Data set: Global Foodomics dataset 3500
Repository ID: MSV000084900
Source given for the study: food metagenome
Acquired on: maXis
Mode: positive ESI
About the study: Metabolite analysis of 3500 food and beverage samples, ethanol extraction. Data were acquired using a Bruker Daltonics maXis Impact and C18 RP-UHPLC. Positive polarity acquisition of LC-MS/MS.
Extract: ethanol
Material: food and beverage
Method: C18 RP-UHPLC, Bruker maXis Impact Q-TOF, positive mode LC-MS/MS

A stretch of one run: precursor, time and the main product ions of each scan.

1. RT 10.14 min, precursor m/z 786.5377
184.0734 23.5
185.0800 2.5
284.8176 1.1
447.2945 1.3
563.3718 1.3
621.4164 1.4
664.6302 2.5
783.5657 2.4
784.5816 1.2
786.5388 100.0

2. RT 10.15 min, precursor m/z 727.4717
148.9985 4.8
599.5089 4.1
601.5013 2.1
704.4746 3.3
704.9601 2.9
725.5153 3.7
727.4705 100.0

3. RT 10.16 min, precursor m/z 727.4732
149.0010 3.0
337.2730 2.9
599.5081 3.8
601.5092 3.8
603.5334 3.7
704.4677 6.9
725.5079 2.9
727.4736 100.0

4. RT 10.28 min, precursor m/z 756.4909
184.0727 6.7
631.5588 4.6
733.9837 5.9
756.4912 100.0

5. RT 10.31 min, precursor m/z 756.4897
184.0704 4.7
417.2455 2.6
631.5614 2.3
733.4961 4.3
756.4913 100.0

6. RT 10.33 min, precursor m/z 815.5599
117.0900 1.8
184.0744 4.2
337.1080 2.6
447.3000 1.5
679.4554 2.3
686.6113 2.9
687.6217 6.3
688.6463 1.6
692.6588 2.3
815.5588 100.0

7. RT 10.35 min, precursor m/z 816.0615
117.0916 1.5
157.1049 1.2
184.0728 4.0
331.2075 1.2
337.1069 1.2
506.3380 1.1
687.6237 4.8
688.6344 2.3
814.5492 12.1
816.0607 100.0

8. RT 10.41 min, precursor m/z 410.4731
410.3998 5.3
410.4713 100.0

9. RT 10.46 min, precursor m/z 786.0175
184.0747 20.8
284.8128 4.2
399.2386 2.3
475.2871 2.7
533.3235 2.6
664.6193 4.2
762.5179 5.5
763.0233 3.6
763.5292 2.3
786.0122 100.0

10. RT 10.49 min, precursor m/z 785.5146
184.0737 22.5
284.8182 3.2
475.2881 3.1
762.5097 5.8
785.5126 100.0

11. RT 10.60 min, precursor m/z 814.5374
184.0752 3.9
365.1019 3.1
591.3590 3.2
687.6278 15.2
814.5348 100.0

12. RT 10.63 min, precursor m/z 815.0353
190.9001 3.3
533.3277 3.0
686.6149 3.1
687.6276 7.6
688.5904 3.2
688.6393 3.3
765.4921 3.7
791.5323 3.6
792.0369 2.8
815.0352 100.0

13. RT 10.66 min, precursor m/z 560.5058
250.2523 5.2
262.2525 100.0
263.2567 29.9
280.2624 14.9

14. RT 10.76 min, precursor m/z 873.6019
87.0430 2.1
186.1259 3.3
389.2504 1.8
505.3399 1.8
563.3776 2.1
687.6279 1.5
873.6025 100.0

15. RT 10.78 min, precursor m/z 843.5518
359.2039 2.4
475.2869 3.7
533.3333 2.6
591.3691 2.3
714.6418 2.1
720.6852 2.7
765.4999 2.6
820.5566 2.5
843.5533 100.0

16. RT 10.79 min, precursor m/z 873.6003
117.0915 1.8
190.9024 1.7
389.2534 1.8
447.2967 1.8
505.3299 2.0
563.3798 2.2
621.4205 2.5
679.4609 1.9
737.5002 1.8
873.6024 100.0

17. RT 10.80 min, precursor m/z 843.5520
87.0433 2.9
359.2053 1.8
374.2545 1.6
417.2455 2.3
649.4152 1.8
707.4478 1.8
820.5593 1.6
821.0436 1.8
823.5332 1.9
843.5562 100.0

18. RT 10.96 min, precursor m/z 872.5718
87.0454 1.6
99.0826 1.5
417.2480 2.2
475.2906 1.4
533.3240 1.7
591.3770 2.5
765.4900 1.5
850.0668 1.4
870.6014 1.7
872.5752 100.0

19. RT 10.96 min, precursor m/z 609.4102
280.2626 5.2
282.3152 4.0
297.2918 4.5
308.2941 6.2
310.3129 5.8
467.8019 4.2
563.5461 4.0
607.5249 6.1
609.4107 100.0

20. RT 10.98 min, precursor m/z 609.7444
280.2639 3.7
310.3107 3.4
327.3388 3.2
447.2907 4.5
607.5299 4.2
609.7462 100.0

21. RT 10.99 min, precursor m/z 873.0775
87.0450 1.6
417.2459 3.1
649.4162 3.6
766.4891 1.5
823.5474 1.7
849.5743 1.6
873.0770 100.0

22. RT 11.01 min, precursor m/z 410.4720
186.2168 2.4
410.4718 100.0

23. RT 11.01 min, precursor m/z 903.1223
99.0795 2.3
175.1345 1.5
186.1248 1.6
621.4249 2.0
735.4540 1.9
737.4923 1.9
901.5901 2.3
903.1241 100.0

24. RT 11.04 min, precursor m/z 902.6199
175.1326 2.6
563.3827 1.9
621.4225 2.3
902.6252 100.0

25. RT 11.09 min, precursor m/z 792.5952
190.8985 2.1
792.5955 100.0

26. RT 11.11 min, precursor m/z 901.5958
157.1228 2.5
417.2432 2.3
475.2860 4.6
533.3252 1.8
649.4122 1.8
707.4539 1.6
765.4862 2.1
823.5352 2.0
878.5947 2.1
901.5946 100.0

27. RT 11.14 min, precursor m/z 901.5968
117.0915 1.2
200.1229 2.1
475.2828 4.4
533.3313 3.8
591.3688 2.4
649.4162 1.5
878.5967 1.2
882.5662 1.2
899.6221 1.3
901.5952 100.0

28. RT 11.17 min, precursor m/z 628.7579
628.0844 7.7
628.4229 5.9
628.7582 80.0
628.8409 3.4
629.0940 100.0

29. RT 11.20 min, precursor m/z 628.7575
157.1018 2.6
313.2780 2.2
319.2228 2.7
585.5347 2.7
625.3821 3.5
628.7593 100.0

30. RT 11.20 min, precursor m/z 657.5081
657.5054 100.0
